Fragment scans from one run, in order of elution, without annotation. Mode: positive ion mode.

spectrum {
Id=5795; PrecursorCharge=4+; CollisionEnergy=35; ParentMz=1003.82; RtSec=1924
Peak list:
> 1170.17 : 100
> 1141.52 : 75
> 957.33 : 65
> 1205.53 : 61
> 871.40 : 57
> 944.01 : 53
> 906.88 : 50
> 1241.13 : 49
> 1063.55 : 45
> 1126.74 : 41
> 957.97 : 39
> 1100.62 : 37
> 837.28 : 31
> 1049.90 : 30
> 1136.12 : 28
> 837.88 : 27
> 865.77 : 26
> 1132.69 : 26
}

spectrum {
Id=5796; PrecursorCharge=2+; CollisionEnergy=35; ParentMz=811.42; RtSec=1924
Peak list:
> 736.53 : 100
> 680.46 : 43
> 679.73 : 35
> 1164.45 : 19
> 722.60 : 18
> 737.41 : 18
> 1165.49 : 15
> 666.55 : 14
> 665.83 : 14
> 1221.42 : 11
> 788.45 : 11
> 787.71 : 10
> 1065.42 : 9
> 1222.51 : 8
> 793.11 : 7
> 1066.46 : 6
> 727.65 : 6
> 994.33 : 5
}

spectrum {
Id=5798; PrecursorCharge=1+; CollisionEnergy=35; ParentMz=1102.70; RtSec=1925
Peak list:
> 666.21 : 100
> 665.24 : 72
> 1084.54 : 48
> 648.26 : 28
> 486.31 : 23
> 647.21 : 23
> 485.18 : 22
> 1044.51 : 21
> 339.12 : 13
> 893.41 : 9
> 608.32 : 8
> 892.44 : 8
> 607.31 : 8
> 487.24 : 8
> 746.04 : 7
> 504.18 : 6
> 1043.72 : 6
> 989.44 : 5
}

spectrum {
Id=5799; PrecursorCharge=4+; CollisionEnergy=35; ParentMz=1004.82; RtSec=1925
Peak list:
> 1170.59 : 100
> 958.11 : 74
> 907.29 : 64
> 1142.32 : 56
> 957.51 : 54
> 871.73 : 53
> 1063.81 : 51
> 1241.35 : 49
> 1242.16 : 46
> 1050.12 : 45
> 944.08 : 39
> 1100.65 : 37
> 837.64 : 37
> 1205.86 : 28
> 765.81 : 26
> 1113.24 : 25
> 866.03 : 25
> 1136.55 : 18
}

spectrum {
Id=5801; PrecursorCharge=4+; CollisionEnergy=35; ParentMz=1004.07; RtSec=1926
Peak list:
> 1170.13 : 100
> 1049.98 : 83
> 957.52 : 55
> 1063.54 : 54
> 837.35 : 35
> 943.91 : 32
> 1133.17 : 30
> 1241.01 : 23
> 1054.56 : 23
> 929.25 : 23
> 907.31 : 22
> 984.59 : 22
> 1141.64 : 21
> 1118.18 : 21
> 1100.53 : 20
> 691.54 : 17
> 911.36 : 17
> 1056.94 : 16
}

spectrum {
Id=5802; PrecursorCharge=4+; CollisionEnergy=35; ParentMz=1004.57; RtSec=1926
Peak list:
> 957.54 : 100
> 1141.69 : 69
> 907.23 : 59
> 1170.03 : 59
> 1170.73 : 51
> 1050.08 : 47
> 1100.59 : 41
> 871.58 : 35
> 1241.82 : 35
> 1205.64 : 31
> 943.95 : 30
> 1063.50 : 27
> 765.51 : 24
> 1241.01 : 23
> 837.45 : 22
> 1064.22 : 20
> 865.94 : 17
> 984.59 : 17
}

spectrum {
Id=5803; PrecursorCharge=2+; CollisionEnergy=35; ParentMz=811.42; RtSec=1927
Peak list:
> 736.88 : 100
> 680.44 : 82
> 736.26 : 65
> 679.73 : 50
> 666.06 : 36
> 788.21 : 33
> 1164.44 : 30
> 1165.45 : 30
> 723.01 : 25
> 737.58 : 22
> 1065.39 : 15
> 722.35 : 14
> 1066.43 : 13
> 1221.49 : 13
> 727.64 : 13
> 1222.46 : 12
> 793.30 : 11
> 1166.47 : 9
}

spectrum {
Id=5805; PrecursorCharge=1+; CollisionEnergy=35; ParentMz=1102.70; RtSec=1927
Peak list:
> 666.33 : 100
> 665.27 : 81
> 1084.50 : 42
> 648.31 : 29
> 1044.28 : 28
> 485.35 : 23
> 647.24 : 20
> 486.35 : 18
> 607.29 : 13
> 1083.69 : 8
> 608.37 : 7
> 892.47 : 6
> 893.34 : 6
> 835.14 : 6
> 989.40 : 5
> 505.35 : 5
> 339.32 : 5
> 391.27 : 5
}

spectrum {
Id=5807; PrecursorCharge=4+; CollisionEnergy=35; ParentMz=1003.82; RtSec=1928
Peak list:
> 1170.28 : 100
> 957.49 : 82
> 1063.54 : 53
> 1141.44 : 50
> 837.30 : 44
> 907.05 : 39
> 1205.66 : 35
> 871.43 : 34
> 1241.15 : 25
> 828.57 : 22
> 1142.15 : 22
> 1049.83 : 20
> 1040.98 : 19
> 1100.19 : 19
> 865.79 : 17
> 1126.81 : 16
> 1242.13 : 15
> 1112.93 : 13
}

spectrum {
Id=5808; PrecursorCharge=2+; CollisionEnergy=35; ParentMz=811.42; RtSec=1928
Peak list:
> 736.51 : 100
> 680.04 : 75
> 1164.42 : 20
> 722.59 : 19
> 737.38 : 19
> 665.77 : 13
> 666.52 : 13
> 1165.49 : 12
> 1221.47 : 12
> 793.14 : 11
> 680.96 : 11
> 788.51 : 10
> 787.81 : 10
> 1065.43 : 9
> 727.67 : 8
> 1222.50 : 8
> 794.00 : 5
> 1066.45 : 5
}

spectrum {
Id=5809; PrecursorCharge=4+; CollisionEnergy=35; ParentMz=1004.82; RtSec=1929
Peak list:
> 1170.70 : 100
> 907.18 : 80
> 957.94 : 66
> 1142.19 : 61
> 871.61 : 61
> 837.48 : 61
> 1050.15 : 58
> 1241.50 : 55
> 1063.75 : 53
> 957.33 : 41
> 1242.62 : 40
> 1169.96 : 39
> 1100.63 : 37
> 1141.53 : 37
> 944.16 : 34
> 958.62 : 32
> 765.61 : 27
> 1206.32 : 26
}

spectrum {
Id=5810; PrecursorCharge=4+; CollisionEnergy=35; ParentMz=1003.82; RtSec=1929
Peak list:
> 1089.87 : 100
> 1054.33 : 75
> 1063.57 : 58
> 957.38 : 36
> 1359.01 : 35
> 1170.15 : 35
> 837.58 : 34
> 1229.16 : 28
> 1145.44 : 25
> 1708.66 : 25
> 578.22 : 18
> 885.28 : 17
> 883.40 : 17
> 1201.10 : 16
> 887.63 : 15
> 943.89 : 14
> 383.31 : 13
> 630.22 : 12
}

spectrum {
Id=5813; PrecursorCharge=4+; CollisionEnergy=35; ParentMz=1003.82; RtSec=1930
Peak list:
> 1170.25 : 100
> 957.43 : 78
> 1205.63 : 49
> 837.53 : 48
> 871.35 : 46
> 1113.11 : 36
> 1142.07 : 34
> 906.88 : 31
> 1049.83 : 29
> 1141.46 : 29
> 1100.30 : 24
> 765.59 : 22
> 865.79 : 17
> 1241.03 : 16
> 1063.72 : 16
> 1136.02 : 14
> 802.02 : 14
> 736.70 : 14
}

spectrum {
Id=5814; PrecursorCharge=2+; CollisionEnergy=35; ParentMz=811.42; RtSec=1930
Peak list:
> 736.57 : 100
> 680.06 : 69
> 1164.37 : 19
> 788.07 : 18
> 737.47 : 16
> 666.49 : 15
> 723.03 : 15
> 1165.43 : 13
> 665.82 : 13
> 680.90 : 10
> 1221.45 : 10
> 1065.35 : 9
> 1222.43 : 9
> 722.29 : 7
> 793.20 : 7
> 727.71 : 6
> 1066.40 : 6
> 994.44 : 6
}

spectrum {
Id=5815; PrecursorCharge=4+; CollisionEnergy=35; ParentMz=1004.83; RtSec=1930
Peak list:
> 1170.32 : 100
> 958.11 : 82
> 871.58 : 56
> 907.15 : 54
> 1142.10 : 48
> 1050.05 : 40
> 1100.62 : 39
> 1205.86 : 39
> 1063.69 : 39
> 1241.78 : 35
> 1171.22 : 33
> 837.59 : 33
> 957.42 : 32
> 1136.35 : 27
> 1127.23 : 27
> 765.44 : 20
> 828.64 : 19
> 1141.40 : 16
}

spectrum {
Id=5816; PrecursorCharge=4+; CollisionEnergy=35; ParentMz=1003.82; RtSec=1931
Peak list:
> 1118.79 : 100
> 1170.28 : 97
> 802.17 : 63
> 816.60 : 34
> 627.05 : 31
> 984.42 : 30
> 1417.80 : 27
> 841.03 : 25
> 416.04 : 24
> 935.01 : 22
> 1142.69 : 19
> 985.50 : 16
> 579.29 : 15
> 975.20 : 14
> 1529.48 : 12
}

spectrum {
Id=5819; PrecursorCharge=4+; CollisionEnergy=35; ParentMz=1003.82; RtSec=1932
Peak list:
> 957.35 : 100
> 1170.00 : 88
> 907.07 : 63
> 871.52 : 56
> 1141.45 : 41
> 1170.68 : 36
> 837.23 : 35
> 1241.13 : 32
> 1100.25 : 30
> 1063.47 : 28
> 1049.93 : 27
> 1205.90 : 25
> 856.83 : 25
> 958.06 : 24
> 1041.08 : 20
> 1142.17 : 17
> 1091.69 : 16
> 943.83 : 15
}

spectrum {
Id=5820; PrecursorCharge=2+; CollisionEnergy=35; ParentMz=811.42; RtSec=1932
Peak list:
> 680.05 : 100
> 737.00 : 91
> 736.30 : 63
> 666.10 : 28
> 1164.42 : 26
> 722.62 : 24
> 1165.44 : 22
> 788.18 : 20
> 680.99 : 17
> 1222.54 : 17
> 793.57 : 14
> 1221.49 : 13
> 1065.35 : 12
> 1066.37 : 10
> 727.73 : 7
> 1166.48 : 7
> 666.95 : 7
> 723.53 : 6
}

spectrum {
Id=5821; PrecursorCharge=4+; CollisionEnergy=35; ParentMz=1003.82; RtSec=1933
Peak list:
> 970.07 : 100
> 721.49 : 44
> 1136.03 : 33
> 1063.06 : 32
> 1504.68 : 22
> 943.95 : 20
> 1192.45 : 20
> 1506.71 : 18
> 847.39 : 17
> 1054.67 : 14
> 459.49 : 9
> 840.46 : 8
}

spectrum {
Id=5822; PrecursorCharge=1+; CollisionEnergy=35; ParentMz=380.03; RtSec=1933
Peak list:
> 311.98 : 100
> 311.20 : 38
> 310.14 : 10
}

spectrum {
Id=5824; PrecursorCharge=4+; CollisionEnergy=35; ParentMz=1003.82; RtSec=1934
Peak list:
> 1170.14 : 100
> 957.55 : 68
> 907.08 : 49
> 837.34 : 48
> 1141.52 : 46
> 1049.93 : 44
> 871.42 : 42
> 793.36 : 40
> 984.46 : 38
> 1063.75 : 37
> 1206.13 : 35
> 1205.14 : 33
> 1702.38 : 31
> 1034.44 : 29
> 1142.32 : 29
> 1241.10 : 27
> 814.93 : 27
> 828.60 : 25
}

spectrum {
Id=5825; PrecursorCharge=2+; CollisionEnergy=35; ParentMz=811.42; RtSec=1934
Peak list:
> 736.56 : 100
> 680.06 : 73
> 666.09 : 23
> 1164.48 : 22
> 722.58 : 19
> 788.05 : 16
> 737.46 : 15
> 1165.46 : 14
> 680.93 : 12
> 1065.39 : 10
> 1221.49 : 9
> 793.17 : 9
> 1222.50 : 8
> 1066.44 : 7
> 728.09 : 5
> 788.99 : 5
> 994.39 : 5
> 1166.52 : 4
}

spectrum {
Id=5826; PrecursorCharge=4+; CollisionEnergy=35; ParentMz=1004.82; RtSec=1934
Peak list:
> 957.68 : 100
> 1170.36 : 72
> 1171.22 : 66
> 1141.89 : 64
> 871.72 : 49
> 907.61 : 47
> 1242.09 : 45
> 1050.16 : 40
> 1064.17 : 38
> 837.68 : 36
> 1241.27 : 36
> 1136.51 : 32
> 1101.11 : 32
> 958.60 : 31
> 1142.64 : 28
> 943.97 : 27
> 1051.17 : 27
> 906.85 : 27
}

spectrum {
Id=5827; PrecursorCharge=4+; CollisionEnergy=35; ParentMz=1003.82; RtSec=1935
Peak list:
> 1043.13 : 100
> 985.10 : 60
> 949.62 : 28
> 945.04 : 28
> 978.49 : 24
> 764.78 : 24
> 1336.94 : 15
> 758.57 : 15
> 450.56 : 13
> 955.36 : 13
> 792.74 : 12
> 793.98 : 9
> 1150.06 : 9
> 1151.12 : 8
> 1170.41 : 6
> 1458.64 : 5
}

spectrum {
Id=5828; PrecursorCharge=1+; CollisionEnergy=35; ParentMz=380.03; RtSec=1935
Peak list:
> 311.95 : 100
> 311.11 : 42
> 310.01 : 10
}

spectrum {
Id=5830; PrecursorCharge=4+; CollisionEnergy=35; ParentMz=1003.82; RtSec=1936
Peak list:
> 1170.17 : 100
> 871.39 : 47
> 1141.74 : 43
> 1100.35 : 39
> 957.54 : 37
> 1050.06 : 34
> 1127.09 : 30
> 1063.64 : 29
> 1241.74 : 24
> 906.92 : 24
> 1040.75 : 22
> 894.16 : 22
> 765.53 : 21
> 1113.71 : 21
> 1415.39 : 21
> 1240.94 : 19
> 1196.35 : 17
> 837.61 : 16
}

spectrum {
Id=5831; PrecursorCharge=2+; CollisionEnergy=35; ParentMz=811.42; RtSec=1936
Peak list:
> 736.60 : 100
> 680.05 : 73
> 666.08 : 25
> 722.63 : 20
> 737.44 : 18
> 1164.46 : 18
> 788.10 : 17
> 1165.48 : 16
> 680.88 : 14
> 793.32 : 11
> 1221.46 : 11
> 1065.42 : 10
> 1222.50 : 9
> 1066.40 : 7
> 727.85 : 6
> 723.46 : 6
> 994.38 : 5
> 666.98 : 5
}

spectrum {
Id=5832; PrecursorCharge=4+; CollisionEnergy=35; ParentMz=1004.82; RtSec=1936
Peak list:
> 1170.34 : 100
> 958.05 : 61
> 907.12 : 58
> 1141.76 : 57
> 957.42 : 56
> 871.64 : 42
> 1063.72 : 42
> 1100.81 : 39
> 837.53 : 35
> 1050.53 : 32
> 1241.77 : 32
> 944.11 : 31
> 1205.87 : 28
> 1242.65 : 25
> 984.63 : 22
> 1049.81 : 20
> 1171.22 : 19
> 1136.23 : 19
}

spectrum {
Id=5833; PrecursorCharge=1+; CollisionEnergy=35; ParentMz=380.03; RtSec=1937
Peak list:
> 311.94 : 100
> 311.10 : 45
> 310.12 : 15
}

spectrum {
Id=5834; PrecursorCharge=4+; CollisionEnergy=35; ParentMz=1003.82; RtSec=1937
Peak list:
> 1315.53 : 100
> 1048.46 : 95
> 824.98 : 95
> 1161.14 : 86
> 774.01 : 65
> 837.35 : 62
> 948.14 : 52
> 730.37 : 51
> 841.21 : 48
> 385.14 : 45
> 1049.65 : 44
> 1074.46 : 42
> 944.06 : 39
> 1493.63 : 36
> 538.09 : 36
> 1170.67 : 34
> 1261.31 : 28
> 871.70 : 27
}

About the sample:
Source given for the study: Spinacia oleracea
Instrument: LTQ-FT (Thermo Fisher Scientific)
This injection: organism: Spinacia oleracea; treatment: normal film; cultivar: Wasesaradaakari; tissue: leaf
